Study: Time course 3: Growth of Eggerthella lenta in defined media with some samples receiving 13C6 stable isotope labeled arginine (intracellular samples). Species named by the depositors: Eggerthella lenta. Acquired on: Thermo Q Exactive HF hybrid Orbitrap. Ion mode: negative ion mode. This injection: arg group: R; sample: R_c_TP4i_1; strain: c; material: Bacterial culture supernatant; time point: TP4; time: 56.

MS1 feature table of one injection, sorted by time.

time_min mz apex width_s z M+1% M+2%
1.03 115.921 1.3e7 1 1 11 6
1.03 144.924 9.3e6 1 1 1 3
1.03 116.928 7.1e6 1 - - -
1.03 105.989 3.7e6 1 - - -
1.03 99.926 3.0e6 1 - - -
1.03 173.926 1.6e6 3 - - -
1.03 86.000 1.2e6 1 - - -
1.03 145.924 1.0e6 1 1 9 -
1.03 113.926 7.4e5 1 - - -
1.03 241.899 7.0e5 2 - - -
1.03 130.087 5.7e5 3 1 6 -
1.03 142.929 4.7e5 1 - - -
1.03 207.919 3.9e5 2 - - -
1.03 252.916 3.9e5 1 - - -
1.03 114.934 3.4e5 1 - - -
1.03 90.934 3.4e5 1 - - -
1.03 100.926 3.3e5 1 - - -
1.03 101.941 2.4e5 1 - - -
1.03 189.921 2.2e5 1 - - -
1.03 134.895 2.2e5 1 - - -
1.03 118.927 1.9e5 1 - - -
1.03 174.926 1.6e5 4 1 23 -
1.03 163.929 1.5e5 2 - - -
1.03 97.931 1.5e5 1 - - -
1.03 145.931 1.4e5 1 1 19 -
1.03 242.888 1.4e5 1 - - -
1.03 145.942 1.4e5 4 1 17 58
1.03 92.929 1.3e5 1 - - -
1.04 146.939 3.4e6 4 1 2 1
1.04 102.949 6.3e5 2 - - -
1.04 248.922 5.3e5 4 - - -
1.04 336.859 4.3e5 3 - - -
1.04 192.929 3.4e5 15 - - -
1.04 224.909 2.5e5 2 - - -
1.04 189.932 2.1e5 15 1 13 70
1.04 159.887 2.1e5 3 - - -
1.04 239.093 1.8e5 2 1 17 -
1.04 299.259 1.5e5 3 1 21 -
1.04 348.860 1.4e5 3 - - -
1.05 212.075 5.4e6 20 1 10 4
1.05 231.932 4.3e6 5 - - -
1.05 187.942 8.2e5 5 - - -
1.05 232.931 4.4e5 4 1 15 -
1.05 138.020 3.6e5 3 - - -
1.05 362.876 2.9e5 15 1 23 8
1.05 228.970 2.4e5 5 - - -
1.05 229.937 2.3e5 4 - - -
1.05 162.982 2.1e5 5 - - -
1.05 225.897 1.8e5 3 - - -
1.05 233.930 1.6e5 7 - - -
1.05 118.993 1.5e5 5 - - -
1.05 253.145 1.4e5 3 - - -
1.06 116.035 2.7e5 3 - - -
1.07 91.004 2.4e6 3 - - -
1.07 309.171 5.0e5 4 1 21 -
1.07 68.996 2.3e5 4 - - -
1.07 372.167 1.5e5 4 - - -
1.09 329.086 1.9e6 2 1 20 -
1.09 293.176 1.2e6 3 1 18 -
1.09 121.030 4.5e5 4 - - -
1.09 128.035 3.5e5 5 - - -
1.09 356.172 2.3e5 2 1 20 -
1.11 68.996 6.8e6 2 1 1 -
1.11 186.904 2.4e6 2 - - -
1.11 199.881 2.4e6 2 - - -
1.11 178.881 1.9e6 3 1 1 44
1.11 235.926 1.8e6 3 1 4 1
1.11 142.914 1.2e6 2 - - -
1.11 242.176 1.2e6 2 1 13 -
1.11 265.148 1.2e6 3 1 13 3
1.11 157.901 9.0e5 2 - - -
1.11 339.200 8.3e5 3 1 22 -
1.11 117.019 5.2e5 4 - - -
1.11 274.859 3.4e5 2 - - -
1.11 251.853 3.2e5 2 - - -
1.11 176.875 2.3e5 3 - - -
1.12 254.891 1.4e6 3 - - -
1.12 299.919 1.2e6 6 1 13 -
1.12 325.185 7.8e5 3 1 20 -
1.12 241.914 5.8e5 3 - - -
1.12 212.911 5.4e5 3 - - -
1.12 309.901 5.1e5 2 1 12 -
1.12 311.169 4.6e5 3 1 14 -
1.12 241.824 3.7e5 2 - - -
1.12 243.821 2.8e5 3 - - -
1.12 367.907 2.3e5 4 1 17 -
1.12 374.850 2.2e5 2 - - -
1.12 187.904 2.1e5 3 - - -
1.12 296.834 2.1e5 3 - - -
1.12 206.855 1.9e5 3 - - -
1.12 156.013 1.6e5 9 - - -
1.12 339.881 1.5e5 2 - - -
1.12 301.835 1.4e5 3 - - -
1.12 228.161 1.4e5 3 - - -
1.12 298.831 1.4e5 2 - - -
1.13 112.986 5.4e7 4 1 2 -
1.13 226.979 2.0e6 5 1 4 1
1.13 128.035 1.0e6 6 - - -
1.13 116.035 8.7e5 7 - - -
1.13 130.944 3.0e5 6 - - -
